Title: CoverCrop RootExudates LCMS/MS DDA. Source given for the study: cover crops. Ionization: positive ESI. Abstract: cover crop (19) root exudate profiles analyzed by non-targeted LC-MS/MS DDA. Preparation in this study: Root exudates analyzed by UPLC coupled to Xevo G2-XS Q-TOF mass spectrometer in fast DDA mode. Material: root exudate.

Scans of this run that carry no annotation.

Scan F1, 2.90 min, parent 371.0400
113.1066 21
114.0917 100
115.0889 9
115.1037 12
129.1083 17
131.1140 10
157.1398 12
178.1154 9
189.0331 15
206.1187 9
209.1500 9
209.1667 16
213.1597 12
215.0960 9
224.1276 10
224.1382 11
227.1793 84
228.1842 14
234.1472 15
244.1996 10
326.2831 9
354.2163 26

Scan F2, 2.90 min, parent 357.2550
100.1122 73
114.0914 40
117.1432 10
148.1174 14
196.1718 68
197.1787 11
209.1659 34
209.1758 9
210.1465 14
210.1592 13
213.1968 95
226.1931 9
227.1791 22
228.1580 15
230.2213 17
244.2049 38
322.2488 59
323.2372 13
323.2578 16
339.2772 17
340.2628 100
341.2565 11

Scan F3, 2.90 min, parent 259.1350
72.0775 10
82.0640 6
96.0801 6
108.0458 6
109.0481 8
114.0912 100
114.0975 57
115.0977 8
117.0750 12
129.0591 14
130.0582 7
132.0658 7
132.9753 53
133.9848 15
144.0928 6
173.9992 6
195.0867 7
201.0807 9
213.0711 6
213.1633 7
214.1337 6
242.1913 9

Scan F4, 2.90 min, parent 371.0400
100.1130 7
112.1123 6
114.0934 100
117.0760 6
128.0721 11
129.0889 9
131.1248 23
138.0790 6
142.0524 7
160.9907 11
161.0619 6
166.9742 6
188.9762 8
204.9864 12
208.1323 6
209.1721 8
210.1095 6
224.1325 7
227.1735 23
227.1848 41
267.1214 6
346.2267 7

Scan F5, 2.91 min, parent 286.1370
98.0648 20
107.0876 34
108.0843 15
109.0552 15
112.1127 15
117.0053 46
126.0566 41
145.0918 16
154.1286 15
160.9865 26
160.9935 100
198.0763 15
200.0614 18
204.9799 32
210.1439 19
210.1532 17
210.1602 14
215.1570 17
229.0744 18
240.1131 13
250.1627 13
286.1328 13

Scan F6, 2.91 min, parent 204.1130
92.0505 7
103.0553 10
114.0463 7
115.0647 10
117.0608 10
118.0584 7
126.0553 10
130.0712 8
131.0578 7
132.0850 7
146.0944 7
154.0830 18
159.0091 7
160.1146 8
167.0883 10
171.1078 25
184.1123 53
184.1216 8
186.0545 9
186.1242 37
186.1349 100
187.1375 12

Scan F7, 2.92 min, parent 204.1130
56.0617 6
81.0377 9
92.0537 7
98.9783 11
120.0497 16
129.0579 6
129.0701 7
132.0857 13
144.0782 9
158.0621 6
158.0997 6
160.1107 9
161.0512 6
164.0412 8
171.1031 28
171.1126 11
184.1021 9
184.1116 6
185.1155 7
186.1226 46
186.1297 100
187.1317 25

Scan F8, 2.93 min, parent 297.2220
83.0831 8
83.0953 15
91.0554 12
93.0689 7
104.0729 6
110.0701 8
112.1150 100
121.0710 14
124.0420 7
135.0838 8
162.0921 7
169.0787 7
171.0992 13
180.1036 12
186.1562 6
195.8830 15
198.1196 6
198.1471 27
224.0745 7
249.1832 6
252.1782 13
262.0293 6

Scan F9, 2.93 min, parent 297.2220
83.0861 15
83.0916 11
87.0525 16
98.0614 10
100.1110 33
107.0542 17
107.0855 12
109.1070 9
111.0615 14
112.0430 10
112.1125 100
116.0725 9
119.0867 11
123.0815 10
135.0792 10
163.0730 15
180.1005 12
181.0852 21
198.1534 11
215.1109 12
238.0544 11
242.9942 12

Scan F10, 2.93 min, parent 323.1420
89.0415 3
112.0863 5
113.0718 5
117.0353 7
129.1155 6
130.1008 2
145.0300 60
146.0364 2
147.1233 4
177.0544 100
177.0626 43
178.0608 10
184.0673 2
234.1310 2
283.1582 2

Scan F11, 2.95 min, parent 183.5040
84.0940 12
84.9647 14
91.0205 15
94.0712 14
96.0760 7
97.0699 9
97.9669 24
97.9719 14
98.9655 12
98.9782 7
100.9341 9
111.0409 6
119.0137 33
120.0481 6
124.9942 9
126.1317 13
128.0670 7
140.0531 6
147.0074 100
148.0125 15
152.0724 12
154.0516 6

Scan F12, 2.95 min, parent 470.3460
114.0887 87
114.0968 88
127.0377 40
131.1212 86
203.1119 36
213.1193 37
213.1960 100
218.9957 40
233.1245 39
238.1314 44
244.2143 54
264.0957 43
295.1109 53
296.8362 41
298.1753 81
381.2143 53
411.1842 46
452.3607 77
452.3771 61
453.3242 46
453.3393 90
453.3553 82

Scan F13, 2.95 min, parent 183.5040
63.0239 7
79.0208 6
84.0446 16
84.9556 9
84.9610 16
91.0179 46
97.9716 41
98.9616 7
100.9296 6
101.0804 10
101.9577 8
117.0610 6
119.0129 55
124.8957 18
127.0559 9
142.0894 14
147.0074 100
147.0146 25
148.0090 18
155.0876 9
158.0649 6
168.0720 7

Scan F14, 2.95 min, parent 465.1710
113.0315 57
151.0959 100
212.0596 37
223.1289 34
237.1063 36
253.0258 42
254.0940 61
258.2138 45
264.1262 40
274.1242 70
279.0923 59
286.1524 45
304.1481 69
329.1619 82
334.1077 53
340.1483 40
359.1396 47
370.0247 47
423.1138 35
447.1608 75
448.2072 69
448.2443 48

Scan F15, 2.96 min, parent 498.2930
111.0598 25
127.0441 12
131.0472 16
144.0970 23
144.1055 22
145.1054 20
148.1164 50
149.1097 12
149.1315 12
190.1300 13
248.1768 12
250.1242 13
265.1595 15
309.1981 39
310.2009 100
337.1931 12
338.1557 12
438.2420 12
439.2334 35
439.2505 92
440.2444 36
480.2386 24

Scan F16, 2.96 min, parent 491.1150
122.0243 6
172.0448 6
194.8646 11
226.0989 4
227.0526 45
227.0659 13
240.1000 6
242.1425 4
245.0644 28
270.1522 4
284.1035 8
287.0744 100
314.3607 4
325.1510 6
329.0825 8
330.1542 5
337.2116 5
360.0191 7
371.1567 7
420.1740 5
474.1477 8
491.1109 5

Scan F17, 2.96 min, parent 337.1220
112.1164 5
117.0356 6
129.1189 5
130.0970 8
152.0469 6
173.0240 100
174.0264 14
191.0372 39
192.0327 4
224.1012 4
230.0844 7
242.0856 10
273.1108 5
285.0862 12
301.1300 24
301.1443 14
302.1156 8
302.1336 8
319.1318 13
319.1454 24
319.2053 5
320.1508 6

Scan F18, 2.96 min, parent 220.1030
73.0903 5
83.0863 6
92.0588 8
95.0679 8
104.0560 8
106.0655 6
115.0550 5
120.0826 6
128.0495 4
133.0413 5
136.0356 8
136.9901 12
138.0561 100
142.0606 6
145.0878 7
160.0184 5
160.1121 9
174.1309 5
175.0896 4
177.0871 5
179.0459 5
220.1009 5

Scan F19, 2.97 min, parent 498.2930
115.0880 8
132.0548 9
144.1005 20
145.1063 10
148.1120 12
149.1153 8
161.1311 15
192.1082 8
300.1835 8
309.2005 61
310.2039 79
310.2194 12
319.1824 21
337.2252 17
338.2040 12
345.2323 8
379.2249 9
433.4744 15
438.2528 17
439.2449 100
439.2696 9
440.2608 10

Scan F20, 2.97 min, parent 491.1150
94.0382 13
122.0184 16
122.0274 22
140.0350 27
140.0422 11
157.0732 9
172.0403 13
191.0358 8
192.0747 9
206.1039 11
227.0546 71
245.0618 15
283.1827 8
287.0728 100
293.1859 13
311.1869 23
329.0846 10
329.0941 15
334.0632 8
399.9638 10
473.1905 7
474.2459 15

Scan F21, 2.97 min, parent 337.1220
70.0638 7
129.1176 10
130.0977 5
147.1306 6
173.0230 100
173.0351 19
174.0251 6
174.0337 6
188.0696 4
190.0504 7
191.0284 9
191.0422 16
215.0803 5
230.0836 5
242.0820 18
260.0934 7
284.1121 5
285.0880 6
301.1345 30
319.1378 12
319.1510 6
320.1406 5

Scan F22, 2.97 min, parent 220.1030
81.9851 5
92.0519 7
103.0610 13
105.0656 4
110.0603 4
115.0516 4
115.0580 9
120.0529 6
120.9506 4
122.0767 5
133.1045 4
135.0308 4
138.0570 100
146.0968 6
158.0478 4
160.1066 5
160.1151 5
161.0279 7
164.0708 4
174.1278 5
176.1008 5
202.0815 5

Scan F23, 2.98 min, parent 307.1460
72.0797 7
91.0559 6
112.1082 4
114.1060 5
117.0315 3
129.1129 4
131.1257 5
134.0627 6
137.1169 4
145.0297 33
149.0312 4
157.0782 8
158.0689 3
167.8502 4
177.0550 100
178.0572 3
217.0640 8
226.0164 3
226.1122 3
245.0002 3
247.1487 4
290.1501 4

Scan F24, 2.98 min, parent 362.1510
100.1133 14
104.0421 10
108.0421 34
108.0486 42
126.0557 24
134.1023 12
144.0555 10
144.0649 13
159.8553 13
185.0552 11
190.0149 10
190.1314 12
208.1322 23
234.1196 10
253.1000 11
257.1442 13
262.0576 13
326.1512 30
326.1676 11
327.2110 16
344.1661 100
345.1793 19

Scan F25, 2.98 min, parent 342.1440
112.1105 66
114.0977 89
116.0690 68
131.0929 54
155.0965 65
166.0857 58
169.1070 51
175.9793 46
188.0332 69
191.0432 51
199.9809 94
226.0508 57
229.1539 97
230.1110 66
255.0596 55
267.0502 65
270.1858 69
277.1605 46
296.0810 100
302.1411 52
307.1675 58
307.2176 58

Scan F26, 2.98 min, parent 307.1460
100.0371 6
110.0634 7
121.0255 8
128.1158 9
130.0737 8
145.0224 7
145.0295 28
145.0370 14
145.0703 4
145.9715 7
147.0501 8
149.0308 5
150.0915 13
156.1072 7
158.0665 7
158.9821 7
177.0554 100
178.0608 6
212.0827 7
224.9915 6
232.0345 5
261.0735 7

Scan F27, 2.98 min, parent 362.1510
80.0514 12
108.0442 30
108.0793 33
123.0607 9
144.0696 40
145.1004 10
162.9675 10
199.0939 21
200.0840 11
204.0023 12
208.0470 11
208.1362 43
217.0318 10
244.1575 11
305.1393 17
326.1505 13
326.1655 38
326.9774 16
344.1559 16
344.1739 100
344.1934 16
345.1331 10

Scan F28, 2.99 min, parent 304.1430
96.0437 23
97.0315 15
97.0384 17
99.0511 15
107.0874 17
108.0453 100
108.0853 14
109.0250 19
120.0456 15
126.0499 44
126.0593 93
144.0680 15
145.0472 19
176.0812 18
195.0424 15
208.1296 32
208.1392 72
232.1311 23
268.1573 23
286.1610 82
286.1855 66
304.1386 49

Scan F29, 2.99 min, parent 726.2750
236.1332 1
350.0863 1
383.0323 1
400.0058 1
400.0345 1
403.8242 1
444.1869 1
482.1461 1
546.0718 1
558.2278 4
561.2012 1
562.0883 3
594.2433 17
595.2374 1
595.2523 3
610.1635 1
659.3400 2
691.3204 2
695.7870 1
709.3145 1
717.3253 2
726.2830 100

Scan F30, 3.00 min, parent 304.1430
85.0295 26
85.0348 18
96.0458 21
108.0457 99
115.0395 24
126.0582 88
127.0410 13
138.0695 14
144.0723 17
178.1238 13
201.0769 19
208.1340 100
221.9634 12
223.0808 17
232.1410 16
244.1549 13
244.1659 13
261.1385 18
268.1548 33
286.1664 39
287.1735 12
304.1465 33

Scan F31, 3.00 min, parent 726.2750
129.0668 2
149.0767 2
236.1273 2
281.0648 3
329.0118 2
346.1717 2
385.0039 2
399.0268 1
400.0389 4
507.2915 2
530.2014 2
546.0676 1
547.0902 2
576.2356 3
584.5630 4
594.2423 13
594.2861 2
595.2382 7
636.2695 2
685.3178 3
708.2945 6
726.2854 100

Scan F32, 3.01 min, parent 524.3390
100.0780 4
131.1225 3
145.0580 4
148.1116 19
171.1436 6
171.1529 8
188.1778 13
237.9572 2
250.1152 3
296.0876 4
309.2004 28
310.1986 3
337.1941 8
338.1975 3
349.1924 5
350.1999 3
407.1923 3
426.3045 4
437.3105 3
455.1665 3
465.2862 100
466.2848 20

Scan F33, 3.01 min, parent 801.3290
268.0321 1
317.1931 1
467.1522 1
470.2291 1
562.6685 1
783.3009 2
783.3270 5
783.7540 1
784.3328 3
801.3307 100

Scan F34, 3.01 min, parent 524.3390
100.0788 4
120.0799 2
148.1129 19
149.1162 3
171.1531 10
188.1756 4
189.1784 3
198.1652 6
250.1211 5
309.1921 15
309.2084 7
310.1988 3
337.1986 4
338.1911 2
345.2340 5
349.1916 6
353.1806 3
425.3071 3
437.3092 2
465.2900 100
466.2911 18

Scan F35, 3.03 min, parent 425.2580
83.0615 37
84.0781 37
100.1087 52
107.0525 55
120.0882 50
131.0518 66
236.1470 67
245.0198 58
271.1200 47
296.1997 65
297.0440 100
298.0455 38
304.0603 75
309.1963 80
336.1872 42
341.1523 37
356.2176 42
366.2183 56
380.2513 36
383.3472 38
389.2520 59
408.1619 49

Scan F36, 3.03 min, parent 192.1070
77.0385 4
96.0571 4
118.0309 6
119.0646 5
120.0782 5
131.0761 7
132.0853 5
132.0904 7
133.0862 4
133.0971 6
146.0724 8
146.0937 24
147.0814 7
148.1087 7
162.0930 9
162.1026 9
165.0723 4
174.1298 100
175.1322 9
176.1061 12
176.1148 14
177.1158 18

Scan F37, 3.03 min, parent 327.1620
79.0588 20
103.0403 24
105.0706 20
112.1149 26
114.0927 100
115.0846 19
123.0820 58
147.0818 32
151.0765 25
151.0866 38
156.1405 20
178.1366 31
206.0985 27
211.1148 39
224.1071 21
232.1349 26
250.1475 25
277.1386 46
290.1617 21
291.1770 22
292.1856 20
310.1687 20

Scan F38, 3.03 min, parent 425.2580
120.0801 63
126.1000 31
131.0539 72
153.0772 32
167.0922 28
190.0229 31
235.1434 43
250.1354 36
251.1767 31
287.1172 34
296.2027 100
296.2167 30
308.1745 43
309.1963 94
310.1936 38
337.1941 35
344.0793 29
356.9164 31
365.2358 31
366.2159 37
380.2019 36
389.2414 34

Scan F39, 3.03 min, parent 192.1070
68.9826 3
92.9551 3
94.0686 3
105.0702 4
106.0720 3
117.0538 4
120.0829 3
129.0705 3
131.0762 4
133.0882 3
134.0930 3
135.0867 3
146.0990 17
148.0790 10
151.0211 4
162.0836 4
162.0932 8
174.1267 100
174.1382 14
175.1340 15
176.1071 20
177.1155 4

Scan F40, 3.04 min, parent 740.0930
233.9901 3
264.9680 2
364.0269 2
370.0061 2
378.9984 3
382.0251 4
397.0121 100
398.0158 6
398.9971 3
403.2253 3
416.0005 33
416.9893 4
417.0061 6
465.1246 2
578.0549 7
723.3427 5

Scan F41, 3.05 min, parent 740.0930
178.1165 6
267.0951 6
295.9796 7
379.0048 12
379.0181 5
397.0093 100
397.0312 22
398.0047 14
398.0215 32
398.9902 10
415.9932 49
416.0099 15
416.9779 6
417.0104 6
433.2154 5
441.1894 11
543.7533 6
558.6047 5
566.2620 5
578.0400 6
708.8668 25
732.7344 5

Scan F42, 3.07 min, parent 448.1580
96.0450 8
137.0251 7
140.0362 8
173.0519 8
176.0613 8
176.0725 8
178.1193 11
178.1266 14
258.0316 9
258.1296 12
273.1282 9
273.1402 8
285.9594 8
287.1051 8
300.1495 8
318.1631 19
402.1700 12
412.1544 12
430.1728 100
430.1985 14
431.1724 18
446.1252 8

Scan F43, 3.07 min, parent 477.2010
153.0531 7
215.1591 12
216.9841 9
217.0948 9
233.1583 9
244.1581 7
279.0832 12
287.1836 14
313.0521 8
315.1211 8
315.1734 100
316.0870 11
316.1784 35
318.0863 11
324.6562 9
335.1429 7
346.9558 10
377.2713 9
385.4424 7
420.1259 8
449.2091 7
460.1969 13

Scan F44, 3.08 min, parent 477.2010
85.0263 22
112.1139 16
116.1022 28
132.1104 17
152.0514 15
183.1865 18
215.1453 16
215.1630 28
236.1409 26
240.1086 25
264.0941 36
281.1722 24
295.1356 36
299.1776 32
315.1702 100
315.1898 19
316.1774 30
360.0309 24
363.0267 18
418.2155 18
460.1578 31
461.2748 16

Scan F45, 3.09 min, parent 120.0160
65.0386 100
77.0398 9
92.0286 7
92.0462 20
92.0545 35
93.0341 51
93.0518 8
94.0376 5
118.0643 3

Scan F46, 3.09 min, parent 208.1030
55.0582 4
80.0483 25
80.0528 31
81.0325 29
81.0393 19
83.0846 8
84.9614 100
91.0412 4
93.0713 8
98.9850 5
108.0458 33
109.0302 4
109.0344 12
110.9784 7
125.0345 6
127.0857 13
143.0388 5
165.0778 7
165.0855 5
180.0741 5
190.1735 4
191.1652 4

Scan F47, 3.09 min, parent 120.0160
51.0208 6
65.0394 100
66.0406 8
77.0367 6
91.0553 2
92.0496 65
93.0334 69
93.0388 24
93.0583 4
93.8851 3
94.0412 2

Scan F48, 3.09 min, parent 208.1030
80.0497 33
81.0330 18
81.0398 10
84.9611 100
90.0385 5
98.9719 4
108.0425 13
108.0495 8
109.0328 9
109.0443 6
109.0731 4
109.0795 6
110.9785 5
120.0539 4
126.9519 8
126.9744 4
127.0860 5
137.0312 6
146.0688 4
150.0842 4
152.0684 6
162.1282 4

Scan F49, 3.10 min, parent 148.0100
65.0387 20
92.0479 9
92.0554 5
93.0348 31
120.0446 100
121.0482 5
121.0577 3

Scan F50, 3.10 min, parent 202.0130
84.0317 2
92.0499 2
131.0613 29
131.0695 6
143.0582 4
158.0749 2
175.0339 100
176.0307 3
176.0437 7

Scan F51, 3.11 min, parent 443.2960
83.0928 27
99.0599 20
100.1146 22
111.0493 20
112.1231 23
129.1027 25
178.0840 24
186.1118 25
200.1310 33
203.0760 18
221.1297 18
230.2329 25
249.0388 23
277.1577 19
302.0816 23
322.2432 24
322.2540 21
323.2396 24
357.0938 22
369.1111 30
373.0735 22
425.3204 100

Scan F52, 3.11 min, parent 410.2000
100.1116 61
127.0781 56
128.0736 56
178.0668 53
188.0662 57
198.1577 72
199.1167 63
207.0647 56
207.0822 100
251.1428 54
263.0290 54
308.0475 100
320.1329 53
324.0335 89
342.0327 63
348.2243 60
348.2393 85
352.0492 64
375.0641 65
375.2722 60
392.2209 89
410.1982 65

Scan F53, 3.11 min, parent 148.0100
65.0378 22
65.0450 4
77.0438 4
92.0240 2
92.0497 16
92.0586 3
93.0337 29
93.0406 9
94.0363 3
102.0351 2
120.0450 100
120.0696 3
121.0486 4
121.0580 3
132.0807 2

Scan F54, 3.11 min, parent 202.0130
118.0656 2
131.0582 16
131.0658 16
131.0747 3
132.0605 3
143.0621 7
170.0735 4
175.0323 100
176.0330 8
176.0419 3

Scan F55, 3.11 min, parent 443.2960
72.0807 42
73.0265 52
98.0685 56
117.1378 43
165.0555 56
217.1163 50
227.1681 44
230.2272 49
236.1245 87
251.1451 44
309.8910 54
312.2431 44
319.1438 41
341.2597 47
364.2246 56
367.1767 44
383.2257 59
385.1735 50
407.2545 94
408.2765 44
415.2602 44
425.3162 100

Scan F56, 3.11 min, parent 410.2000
99.0466 36
149.0712 39
207.0642 59
220.0968 50
237.1205 36
238.1926 38
242.1430 75
248.1340 39
249.0756 60
266.1860 78
268.1646 44
269.1483 45
277.1476 41
281.1056 100
282.1977 47
299.1500 38
351.1935 41
351.2078 63
352.0282 47
392.2042 48
393.1589 37
393.2140 42

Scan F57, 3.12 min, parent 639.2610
258.1494 8
259.1463 8
364.1409 12
386.1403 5
403.1209 6
445.2351 12
465.6815 6
477.2314 15
495.5019 20
541.1659 6
548.1150 13
551.0743 7
560.2155 5
561.2634 23
596.3441 21
597.2949 7
604.1827 5
621.2344 18
621.2697 100
622.2510 11
622.2723 27
627.0145 12

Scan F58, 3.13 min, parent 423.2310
89.0623 6
114.0975 9
120.0859 10
121.0746 10
126.0618 19
136.0435 8
136.0734 11
152.0414 10
167.0790 8
177.0015 7
183.1504 31
212.1406 13
213.1242 100
217.1171 8
305.0851 10
310.1790 28
317.1554 7
324.1566 8
336.0722 12
337.0497 9
351.2024 10
363.1154 9

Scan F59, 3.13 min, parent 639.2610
216.1023 3
238.1082 3
293.0803 3
312.1656 4
315.1821 5
331.1451 3
364.1548 4
374.1191 3
379.0397 4
395.0445 4
397.2396 3
477.2158 4
477.2433 4
506.7049 3
516.2464 3
560.1902 3
621.2686 100
622.0367 3
622.2343 3
622.2668 24
622.2970 4
627.4324 3

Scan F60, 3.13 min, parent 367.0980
81.0464 9
145.0174 38
166.0463 11
189.0460 57
203.0611 11
204.0762 9
212.1530 8
215.0610 22
225.1058 13
233.0708 100
234.0701 16
239.1372 11
253.1717 11
263.1150 8
277.0905 13
277.1011 40
321.1083 10
321.1253 42
331.1633 11
349.1693 21
349.1907 15
350.1598 10

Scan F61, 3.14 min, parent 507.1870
116.0903 45
129.1199 35
162.0834 38
163.1229 46
173.1025 82
215.0245 33
274.1334 46
279.1436 46
292.1518 76
293.1641 100
299.2079 33
322.0965 38
327.1164 50
342.1277 35
351.1227 59
361.1983 48
385.1649 31
428.1052 47
446.7149 34
464.1537 54
467.1428 37
471.3180 37

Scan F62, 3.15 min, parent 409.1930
72.0851 42
135.0349 24
184.0854 32
206.0797 39
209.1031 38
237.1339 39
241.1689 28
260.0409 30
266.1794 35
276.0168 36
307.3347 25
317.0636 32
324.0215 32
332.0694 27
338.1072 70
348.1506 46
351.1917 52
363.1909 44
364.2127 31
373.2666 32
392.1887 29
409.1944 100

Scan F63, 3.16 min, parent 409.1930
83.0876 38
129.0651 55
136.0669 35
169.1074 62
171.0931 53
179.0845 69
209.0556 35
217.0924 100
220.1371 62
223.1111 35
226.1610 45
228.0597 35
237.1261 38
263.0666 44
268.1394 38
298.1111 36
319.0694 37
332.1474 34
351.1949 34
363.1288 46
373.2500 55
374.0842 34
